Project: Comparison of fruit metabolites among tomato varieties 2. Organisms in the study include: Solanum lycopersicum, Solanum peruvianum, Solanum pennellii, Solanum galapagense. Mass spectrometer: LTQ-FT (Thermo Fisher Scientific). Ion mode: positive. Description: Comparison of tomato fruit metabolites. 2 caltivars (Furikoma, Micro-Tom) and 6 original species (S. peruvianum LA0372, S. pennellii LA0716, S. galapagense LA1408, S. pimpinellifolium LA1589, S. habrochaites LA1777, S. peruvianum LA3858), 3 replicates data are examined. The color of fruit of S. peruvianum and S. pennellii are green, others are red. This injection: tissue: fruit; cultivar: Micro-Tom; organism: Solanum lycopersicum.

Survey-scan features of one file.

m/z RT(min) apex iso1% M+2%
1024.910 21.24 1.1e5 - -
1365.879 21.24 9.5e4 - -
1365.212 21.24 9.1e4 - -
235.181 21.27 3.3e5 16 -
378.035 21.31 3.6e5 - -
949.264 21.31 1.5e5 41 -
235.181 21.34 3.5e5 - -
951.483 21.45 1.7e5 52 -
505.135 21.45 8.5e4 - -
1050.551 21.48 1.9e5 49 -
551.104 21.54 1.4e5 22 -
204.105 21.57 2.4e5 9 -
204.105 21.60 2.5e5 9 -
245.132 21.60 1.2e5 - -
567.171 21.66 6.4e5 25 -
567.162 21.66 9.9e4 21 -
581.188 21.69 7.7e4 - -
889.242 21.72 1.9e5 39 -
507.150 21.72 8.7e4 - -
378.035 21.83 3.6e5 - -
235.181 21.83 3.5e5 14 -
1010.154 21.86 8.8e4 - -
1009.902 21.86 7.9e4 84 -
1346.534 21.86 7.0e4 - -
1032.541 21.92 1.6e5 60 -
576.390 21.92 1.1e5 - -
516.773 21.92 9.1e4 54 -
235.181 21.95 3.3e5 16 -
537.124 21.98 5.2e5 26 -
537.116 21.98 9.9e4 25 -
433.113 22.00 1.4e5 - -
1092.562 22.03 1.9e5 60 -
546.784 22.03 1.5e5 51 -
636.412 22.03 1.3e5 - -
378.035 22.06 3.6e5 14 -
142.098 22.06 7.8e4 - -
235.181 22.13 3.4e5 - -
1034.558 22.24 2.1e6 61 19
578.407 22.24 1.4e6 40 5
517.782 22.24 1.2e6 57 -
